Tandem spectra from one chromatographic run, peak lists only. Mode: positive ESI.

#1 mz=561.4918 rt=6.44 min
[
561.4974:293
559.5194:1000
405.3770:40
359.2998:47
330.2570:48
310.3192:50
308.2715:47
307.2584:52
300.3086:43
282.2757:39
211.1298:47
205.1646:46
171.1151:39
136.1154:39
]

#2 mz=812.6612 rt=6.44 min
[
810.5994:341
809.5820:146
808.5843:180
795.6892:29
794.6942:22
749.5085:86
632.6326:45
625.5148:36
265.2743:25
264.2689:60
185.0743:75
184.0724:1000
146.9818:26
]

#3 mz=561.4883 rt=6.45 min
[
561.4857:522
559.5189:1000
543.4759:98
529.5065:54
519.1399:47
518.4197:47
501.2697:57
477.3805:73
464.3248:62
293.2454:54
282.2790:87
181.1239:48
165.1656:45
116.9641:47
]

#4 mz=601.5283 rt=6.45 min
[
601.5261:1000
599.5032:94
599.4597:228
598.4468:65
459.3318:81
393.0380:66
300.2658:57
264.2795:68
264.2350:57
235.1949:57
196.0950:57
194.9960:58
176.1527:65
126.1374:57
]

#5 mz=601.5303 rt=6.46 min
[
601.5284:1000
599.4697:188
584.4581:70
506.9651:62
400.9659:68
321.2542:104
318.2101:81
315.2474:60
303.2307:79
223.1494:60
215.1437:72
189.0930:62
170.1607:67
156.9920:63
]

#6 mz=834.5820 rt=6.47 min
[
832.5808:266
831.5717:63
831.4640:36
830.5611:48
780.5479:101
774.5562:39
723.5132:40
650.5247:45
649.5157:68
626.5218:38
341.3079:53
243.9442:35
184.0742:1000
146.9796:50
]

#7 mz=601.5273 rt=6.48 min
[
601.5264:1000
599.4734:105
584.5422:59
553.9907:44
459.3329:77
386.3750:55
341.2820:53
324.2072:53
321.2389:96
317.2013:51
300.2600:67
239.2473:62
187.1470:48
153.1305:45
]

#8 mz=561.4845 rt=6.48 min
[
561.4882:367
559.5190:1000
558.2928:79
544.4882:71
528.4129:51
434.3843:55
419.1209:69
402.3025:46
347.2903:53
317.1314:51
293.2502:62
203.1819:46
159.0246:51
137.1323:80
]

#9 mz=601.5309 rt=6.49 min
[
601.5292:1000
599.4612:337
598.4620:76
558.5069:69
557.4966:103
535.2280:62
304.1338:92
301.2136:73
291.1680:101
281.2609:68
271.1764:62
263.2367:85
195.0967:60
163.1889:110
]

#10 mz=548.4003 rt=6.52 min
[
548.3973:1000
546.4543:244
545.4034:256
487.1727:237
434.1742:244
431.2254:295
371.7706:256
258.1896:353
235.2422:263
195.1308:289
173.1319:846
152.9731:250
147.1183:276
133.1021:340
]

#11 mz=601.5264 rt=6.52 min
[
601.5185:1000
599.6281:91
599.4719:314
599.4250:120
598.4511:110
581.5641:68
445.3906:84
321.2468:114
319.2133:65
318.2139:86
305.1330:65
257.1337:84
147.1194:200
123.1164:103
]

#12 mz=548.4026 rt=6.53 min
[
548.4013:1000
456.3440:394
349.2589:271
298.3477:298
265.1948:521
263.2567:303
213.1659:261
183.1140:324
173.1351:606
171.1151:271
157.0985:362
143.0792:266
119.0850:500
81.0713:287
]

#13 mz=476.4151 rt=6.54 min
[
474.3302:105
473.3518:119
433.3502:91
432.3500:163
431.3509:1000
359.1799:97
282.2770:89
205.1181:94
203.1129:83
193.0890:91
192.0764:105
169.0781:89
167.0581:97
165.0517:83
]

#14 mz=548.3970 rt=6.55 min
[
548.3977:1000
469.3443:184
456.3361:247
431.2428:137
285.1488:146
251.1720:201
181.1070:209
173.1340:335
172.1223:181
161.1302:162
159.1126:168
157.1024:374
145.0996:206
133.0996:316
]

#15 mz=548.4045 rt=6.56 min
[
548.3995:1000
545.4600:343
456.3464:329
443.3093:322
396.2647:336
358.2585:384
210.1387:527
197.1356:527
183.1196:527
174.1358:534
157.0992:363
147.1147:425
119.0866:390
95.0786:308
]

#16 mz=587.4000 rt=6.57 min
[
585.4583:505
584.3794:451
549.3880:817
348.9107:462
299.1371:538
275.1946:516
271.1207:516
213.1598:709
193.1210:462
160.1255:581
146.1086:527
123.1156:828
119.0878:1000
93.0699:441
]

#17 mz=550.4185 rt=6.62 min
[
550.4171:1000
458.3608:224
252.1875:138
237.1616:181
199.1461:134
198.1354:132
185.1311:156
173.1316:291
171.1144:152
159.1149:187
145.0991:193
133.1023:175
121.1008:159
119.0851:295
]

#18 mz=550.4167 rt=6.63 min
[
550.4178:1000
458.3502:253
266.2003:175
199.1466:181
197.1307:258
195.1172:190
185.1300:203
173.1328:317
171.1156:177
159.1180:273
157.1016:242
145.0998:301
133.1005:192
119.0836:230
]

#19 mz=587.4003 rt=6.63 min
[
585.4703:574
585.4341:574
584.4602:500
492.4016:472
457.3399:519
299.1401:1000
183.1184:787
171.1180:482
156.0933:584
131.0838:611
123.1163:463
121.0963:658
119.0847:741
107.0847:519
]

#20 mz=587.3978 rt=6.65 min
[
585.4260:452
584.4677:852
551.4523:478
549.4094:1000
519.2675:470
269.1071:409
216.9233:409
199.1378:435
187.1466:505
161.1289:678
157.1033:600
145.1003:539
109.1002:452
81.0675:557
]

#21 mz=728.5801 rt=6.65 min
[
725.5513:60
714.5024:58
707.9980:57
686.4401:618
685.4393:1000
436.9959:55
393.3036:101
339.2874:139
338.2730:70
337.2763:428
265.2477:83
264.0215:58
184.0737:90
158.9696:69
]

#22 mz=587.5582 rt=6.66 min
[
587.5517:1000
585.4550:218
299.1391:117
259.1555:146
236.1762:133
227.1174:176
171.1174:152
161.1307:117
159.1151:154
145.0979:141
133.0984:160
119.0869:234
109.1028:120
107.0857:152
]

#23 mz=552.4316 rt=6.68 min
[
552.4357:158
550.6280:1000
550.4182:209
460.3710:48
458.3558:50
298.3440:81
197.1285:105
187.1480:51
173.1336:72
171.1197:88
161.1308:52
147.1169:56
145.1001:87
109.0999:54
]

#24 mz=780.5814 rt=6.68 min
[
722.4809:27
721.4800:117
597.4819:109
575.5057:40
424.7254:25
185.0735:40
184.0730:1000
146.9828:34
]

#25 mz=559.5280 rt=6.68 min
[
557.5432:857
557.4903:1000
507.4543:834
441.2042:857
377.3079:881
336.0901:1000
331.1137:857
314.1897:857
285.8218:786
257.1908:786
209.0759:762
190.9048:905
181.1807:857
152.1491:834
]

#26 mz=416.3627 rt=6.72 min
[
416.3643:1000
414.3811:48
414.3264:59
374.0776:45
278.1056:49
263.8906:45
258.8940:41
251.0677:52
192.1109:45
173.0946:41
152.0801:63
151.0735:232
119.0872:44
80.9461:138
]

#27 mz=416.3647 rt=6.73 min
[
416.3652:1000
414.3282:44
396.4386:43
358.2968:39
326.3193:41
317.2113:49
191.1062:141
152.0800:64
151.0744:269
150.0635:73
120.0906:38
107.9666:44
100.1125:37
80.9483:107
]

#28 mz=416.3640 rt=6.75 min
[
416.3645:1000
412.7641:45
280.1760:64
276.0110:51
264.8384:61
191.1020:77
190.9042:96
164.0834:43
152.0864:92
151.0745:363
150.0674:82
149.0939:49
147.1778:61
80.9469:112
]

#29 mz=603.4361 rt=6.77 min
[
603.4332:1000
601.5270:212
601.4877:113
601.4353:174
600.4772:65
565.4359:131
563.4011:156
373.1217:83
322.2482:86
321.2210:71
304.2326:76
277.2099:86
221.0762:65
125.0175:98
]

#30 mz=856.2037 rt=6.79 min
[
856.2010:1000
798.5087:159
797.5225:267
448.1089:180
416.0473:128
399.9987:113
374.0972:126
371.1048:280
357.0698:182
356.0682:215
355.0649:144
263.2364:113
223.0634:139
140.0638:110
]

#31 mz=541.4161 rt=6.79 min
[
541.4171:1000
539.4292:94
538.5859:91
474.9607:129
410.0663:106
376.0746:106
327.1932:156
308.8232:124
288.1101:109
284.2671:82
282.2801:171
281.2861:118
269.1397:109
136.0478:106
]

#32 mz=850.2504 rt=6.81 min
[
848.5439:224
780.5492:550
447.1133:267
445.1174:293
373.1060:262
372.0993:380
371.1013:825
357.0665:301
356.0644:260
355.0680:1000
341.0148:316
297.0827:301
281.0536:275
223.0599:221
]

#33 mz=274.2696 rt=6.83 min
[
272.3309:791
256.2641:791
212.2417:860
206.8900:721
202.1266:1000
]

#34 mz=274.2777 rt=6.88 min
[
268.9666:578
266.9678:667
255.2497:822
238.0811:489
206.8895:733
179.1289:622
175.9488:489
164.1684:800
107.9637:1000
90.9736:733
80.9434:911
]

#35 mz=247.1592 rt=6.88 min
[
240.8657:28
206.1394:144
189.1115:60
182.9740:36
165.1137:40
126.9397:22
125.0838:68
124.0864:1000
123.8797:31
80.9527:32
]

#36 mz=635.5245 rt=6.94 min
[
635.5212:1000
633.9824:148
633.5090:220
633.4461:226
633.2842:101
632.5269:129
603.4510:173
532.2517:182
441.3012:101
357.1882:104
345.1069:104
337.1733:94
318.2981:126
311.2392:116
]

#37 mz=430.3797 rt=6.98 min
[
430.3805:1000
401.3466:15
275.1954:16
261.1819:16
247.1697:25
233.1489:17
219.1371:53
205.1228:90
191.1060:19
177.0907:22
166.0959:51
165.0911:509
164.0841:62
163.1105:65
]

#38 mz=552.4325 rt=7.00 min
[
552.4386:125
550.6281:1000
511.2825:70
461.3732:89
460.3764:114
321.2497:64
218.9930:71
211.1458:75
202.1696:89
197.1332:59
185.1355:66
173.1354:57
159.1168:84
137.0950:70
]

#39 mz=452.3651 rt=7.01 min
[
452.3661:1000
450.3980:49
450.3037:56
415.3661:52
409.2493:92
282.8122:43
275.1612:43
270.3141:56
263.2362:56
211.1772:70
188.0414:182
187.0316:146
90.9762:56
]

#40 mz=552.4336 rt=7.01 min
[
552.4289:170
550.6271:1000
550.2892:75
549.4855:56
461.3730:102
460.3687:102
325.2530:53
299.2550:49
221.1306:51
213.1651:53
209.1348:98
187.1444:49
145.1013:57
123.1151:90
]

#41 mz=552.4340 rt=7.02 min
[
550.6296:1000
538.4026:44
509.2922:45
494.3488:43
461.3785:74
460.3683:306
337.2488:49
322.2666:44
316.2196:45
187.1493:71
182.1106:44
173.1267:71
133.0991:61
121.1024:61
]

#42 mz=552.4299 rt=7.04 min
[
552.4270:292
550.6306:1000
460.3707:120
224.1499:78
223.1460:50
221.1314:46
205.1597:53
197.1331:81
145.1040:84
142.9372:40
123.1163:47
121.1032:74
119.0852:71
80.9466:38
]

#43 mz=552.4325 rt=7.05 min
[
552.4332:329
550.6299:1000
461.3739:154
460.3669:354
223.1497:60
211.1465:60
209.1297:47
188.1570:44
173.1302:67
171.1170:50
145.0986:44
142.9401:41
131.0854:42
119.0833:53
]

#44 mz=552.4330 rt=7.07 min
[
552.4353:458
550.6315:1000
549.3488:57
461.3736:161
460.3739:377
346.2633:55
197.1361:57
187.1512:75
185.1339:70
183.1143:59
177.1644:57
175.1474:58
171.1165:66
145.1022:70
]

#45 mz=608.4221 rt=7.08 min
[
608.4203:1000
606.4557:57
605.5104:72
605.4556:191
605.4141:103
605.2430:76
575.5379:51
393.1734:54
387.9909:75
368.9539:46
357.2776:45
325.3304:51
206.8924:72
101.0707:52
]

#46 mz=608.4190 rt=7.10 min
[
608.4227:1000
606.5859:80
606.4958:75
606.4182:75
605.4426:131
574.5286:78
327.1554:80
308.2938:78
284.9132:75
270.9907:80
236.2306:86
164.9201:91
117.1080:100
84.0438:86
]

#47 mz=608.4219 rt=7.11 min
[
608.4149:1000
605.5309:90
605.4449:369
571.4739:79
571.3772:81
569.4545:77
563.4044:69
552.2322:73
355.2168:100
324.7923:85
211.0621:71
185.0090:83
165.0509:71
164.9201:77
]

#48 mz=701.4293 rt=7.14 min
[
701.4233:100
647.3723:213
646.3716:586
645.3672:1000
611.9456:79
533.0181:102
499.4781:77
467.3837:122
351.0072:109
277.1367:100
219.0466:97
211.0807:84
184.0714:138
164.9207:95
]

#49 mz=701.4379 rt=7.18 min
[
699.6108:113
698.6747:107
648.4661:102
647.3709:100
646.3618:197
645.3674:1000
582.4481:105
538.2691:95
509.4830:97
426.9091:90
398.7757:90
259.1236:100
205.1898:100
139.0450:128
]

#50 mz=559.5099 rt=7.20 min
[
559.5175:1000
557.5012:120
519.2680:80
516.9645:90
389.8347:85
342.7747:75
334.0501:77
260.1319:82
224.1012:85
210.0365:77
208.8929:85
190.9013:105
175.0634:82
136.0524:92
]

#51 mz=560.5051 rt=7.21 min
[
560.5097:1000
553.3475:60
542.5030:52
526.4265:103
338.9339:58
284.9039:55
282.2783:96
226.9274:60
222.9787:54
210.0441:82
195.0494:55
189.9890:71
133.1023:62
80.9472:51
]

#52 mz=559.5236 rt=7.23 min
[
559.5156:1000
557.4118:64
556.4619:57
541.2927:59
451.8296:83
331.8145:57
329.9532:55
310.8192:75
259.1263:57
215.0635:64
209.0441:59
207.9529:59
184.8881:66
80.9490:127
]

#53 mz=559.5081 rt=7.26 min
[
557.4673:464
521.7723:571
520.9847:536
378.0793:518
333.0843:482
275.0710:536
235.0931:982
231.2277:714
223.8794:500
219.9647:590
158.9634:1000
102.0724:643
90.9714:446
80.9489:518
]

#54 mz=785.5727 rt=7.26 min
[
783.5629:64
783.1934:20
782.5695:64
781.5607:74
723.4963:20
645.4846:21
599.4922:23
299.0619:21
186.0795:24
185.0728:63
184.0725:1000
164.0092:26
158.9642:21
]

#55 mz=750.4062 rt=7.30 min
[
750.4012:150
746.6042:279
712.3732:187
711.3837:425
710.3777:592
709.4448:201
709.3809:1000
613.4787:160
361.2908:211
345.8652:150
288.2487:167
184.0738:241
164.9200:197
80.9469:187
]

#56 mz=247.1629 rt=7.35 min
[
247.1654:109
207.1365:37
191.0553:58
165.1077:47
148.0881:51
125.0900:42
124.0859:1000
107.0613:123
80.9480:191
]

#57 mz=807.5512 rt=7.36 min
[
804.5479:108
750.4965:97
749.5184:61
747.4939:63
627.5236:78
624.5482:62
624.5036:88
623.4946:253
603.5254:67
601.5140:82
184.0727:1000
167.9798:52
146.9810:541
86.0958:150
]

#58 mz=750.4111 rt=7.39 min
[
748.5389:96
712.3884:143
711.3795:479
710.3826:592
709.3770:1000
707.4899:70
695.3498:183
694.3387:79
693.3438:175
677.3171:60
653.3192:63
333.0664:63
251.0819:83
184.0723:148
]

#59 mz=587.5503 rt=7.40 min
[
587.5536:1000
585.4482:211
585.2740:43
556.7344:37
471.7039:47
360.7350:35
352.8904:33
296.8999:40
232.8777:56
226.9525:65
200.9518:36
142.9447:43
135.0018:37
90.9771:36
]

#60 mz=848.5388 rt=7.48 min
[
848.5368:469
845.6147:212
782.5582:572
781.5583:614
780.5477:1000
722.4777:248
599.4962:222
598.4854:170
597.4860:489
576.5208:244
575.5102:289
226.9513:257
184.0737:379
146.9832:839
]

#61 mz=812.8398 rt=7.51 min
[
810.5958:139
809.5924:107
750.4991:24
626.5194:35
226.9561:23
185.0661:28
184.0723:1000
168.0667:31
156.0779:23
146.9783:32
124.9973:41
121.0961:23
86.1010:24
78.0367:25
]

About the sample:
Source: Homo sapiens
Acquired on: maXis
Data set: DrugMetabolism
Tags: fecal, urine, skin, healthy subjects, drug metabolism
